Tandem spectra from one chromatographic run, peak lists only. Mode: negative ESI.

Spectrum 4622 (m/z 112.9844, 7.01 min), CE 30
99.218	999
83.635	922

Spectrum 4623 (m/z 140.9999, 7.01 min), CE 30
93.034	999
84.212	856
81.347	850

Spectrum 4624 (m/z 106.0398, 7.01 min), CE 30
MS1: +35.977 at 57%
106.040	999
83.062	30
76.795	30

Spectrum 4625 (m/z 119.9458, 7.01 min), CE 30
72.216	999
70.830	715

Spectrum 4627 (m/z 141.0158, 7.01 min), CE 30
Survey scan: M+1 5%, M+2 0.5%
141.019	999
98.955	236
81.716	204
83.392	190

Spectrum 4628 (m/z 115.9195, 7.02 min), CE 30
115.920	999
89.013	484
99.924	141

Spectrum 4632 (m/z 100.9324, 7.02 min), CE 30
100.932	999
75.998	7

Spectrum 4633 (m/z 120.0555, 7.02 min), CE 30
120.055	999
79.029	56
89.036	50

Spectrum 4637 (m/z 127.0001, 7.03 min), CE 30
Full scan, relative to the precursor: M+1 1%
125.037	999
78.936	843
121.154	829
120.151	792
101.884	760
80.921	755
91.021	752
106.075	725
101.953	679

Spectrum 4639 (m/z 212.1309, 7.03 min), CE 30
148.112	999
146.096	481
141.000	329
92.049	297
136.043	212
156.011	208
134.027	71

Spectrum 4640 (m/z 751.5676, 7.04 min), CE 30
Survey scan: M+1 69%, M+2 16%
115.920	999
158.975	477
100.932	368
99.924	32
116.928	25

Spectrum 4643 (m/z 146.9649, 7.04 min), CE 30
142.433	999
143.632	959
88.501	942
82.798	920

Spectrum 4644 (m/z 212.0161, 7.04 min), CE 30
148.112	999
146.097	467
92.049	307
141.000	281
156.011	237
136.043	222
134.027	56

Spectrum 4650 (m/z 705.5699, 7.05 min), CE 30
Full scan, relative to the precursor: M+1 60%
645.517	999
627.524	839
637.084	77
79.948	74

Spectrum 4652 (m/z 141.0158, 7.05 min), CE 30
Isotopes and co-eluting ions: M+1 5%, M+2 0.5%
141.020	999

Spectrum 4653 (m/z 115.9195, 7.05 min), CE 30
115.920	999
89.013	620
99.924	177
98.120	88

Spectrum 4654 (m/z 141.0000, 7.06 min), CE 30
139.046	999

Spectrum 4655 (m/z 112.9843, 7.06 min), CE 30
105.414	999
73.306	952
71.779	911
97.535	806
74.001	795

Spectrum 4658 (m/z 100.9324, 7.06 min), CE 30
100.932	999
72.041	7

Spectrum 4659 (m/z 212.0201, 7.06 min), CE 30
148.112	999
146.096	451
141.000	294
92.049	273
136.043	230
156.012	198
134.027	64

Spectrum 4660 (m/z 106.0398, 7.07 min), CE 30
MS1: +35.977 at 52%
106.040	999
89.980	28
97.396	27

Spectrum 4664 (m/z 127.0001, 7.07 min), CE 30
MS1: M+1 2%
108.980	999
89.012	969
98.968	948
113.987	934
100.110	921
77.060	893
76.008	862
105.026	858
85.876	830
90.005	819
72.962	788
83.066	781
84.015	759
75.050	681

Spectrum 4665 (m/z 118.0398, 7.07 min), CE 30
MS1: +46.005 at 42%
118.040	999
91.029	442
106.089	92
100.925	92
81.097	83

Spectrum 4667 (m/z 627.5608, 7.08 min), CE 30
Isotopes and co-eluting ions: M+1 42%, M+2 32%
627.552	999
220.141	309
81.057	191
321.396	188
355.362	182
91.027	177
281.185	170

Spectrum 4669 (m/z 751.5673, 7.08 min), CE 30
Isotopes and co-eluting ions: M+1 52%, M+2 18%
115.919	999
158.975	476
100.932	326
99.925	28
116.927	26

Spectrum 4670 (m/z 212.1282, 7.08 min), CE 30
148.112	999
146.096	442
141.000	320
92.049	274
156.011	213
136.043	208
134.027	73

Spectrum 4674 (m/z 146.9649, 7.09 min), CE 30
85.055	999
73.539	916
70.698	823

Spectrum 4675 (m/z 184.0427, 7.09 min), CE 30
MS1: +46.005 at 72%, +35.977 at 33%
184.043	999
166.032	132
76.969	57
157.051	45
94.979	27
182.027	27
91.056	10

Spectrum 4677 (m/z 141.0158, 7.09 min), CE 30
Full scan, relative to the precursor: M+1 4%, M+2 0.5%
141.020	999
107.256	652
75.149	615
97.162	598
125.281	517

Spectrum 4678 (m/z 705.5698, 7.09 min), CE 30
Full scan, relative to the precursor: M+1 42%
645.518	999
627.522	752
477.508	113
683.769	112
433.235	97
299.289	95
251.010	91
93.948	87

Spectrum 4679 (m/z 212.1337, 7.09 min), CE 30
148.112	999
146.097	491
141.000	320
92.049	290
156.012	227
136.043	225
212.135	65

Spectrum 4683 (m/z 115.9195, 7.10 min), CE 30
115.920	999
89.013	571
99.925	170
73.877	76

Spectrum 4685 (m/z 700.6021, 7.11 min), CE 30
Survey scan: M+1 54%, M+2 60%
361.838	999
361.335	947
520.451	938
186.139	786
132.926	762

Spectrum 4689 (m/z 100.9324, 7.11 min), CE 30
100.932	999
99.925	759

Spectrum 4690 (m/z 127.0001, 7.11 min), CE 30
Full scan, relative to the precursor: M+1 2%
85.235	999

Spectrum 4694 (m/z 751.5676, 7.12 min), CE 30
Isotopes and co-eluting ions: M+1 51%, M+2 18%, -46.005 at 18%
115.920	999
100.932	384
158.975	364

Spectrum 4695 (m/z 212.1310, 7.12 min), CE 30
148.112	999
146.096	490
92.049	325
141.000	285
156.011	255
136.043	218
134.027	55

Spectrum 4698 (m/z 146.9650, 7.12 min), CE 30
70.427	999
72.528	995
83.726	939
115.218	912
120.999	910
103.299	904

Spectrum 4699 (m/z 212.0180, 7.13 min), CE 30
148.112	999
146.096	421
141.000	276
92.049	262
156.012	219
136.043	214
134.027	56

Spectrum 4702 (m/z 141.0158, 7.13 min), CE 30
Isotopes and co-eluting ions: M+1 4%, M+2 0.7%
141.019	999
84.763	445

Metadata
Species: Homo sapiens
Acquired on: Thermo Q Exactive HF hybrid Orbitrap
Sample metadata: method: reversed phase C18, negative mode; treatment: fatty acid supplementation; mass range: lowmz; time: 6 days; material: iPSC-derived cardiomyocytes; genotype: HADHA knockout
Data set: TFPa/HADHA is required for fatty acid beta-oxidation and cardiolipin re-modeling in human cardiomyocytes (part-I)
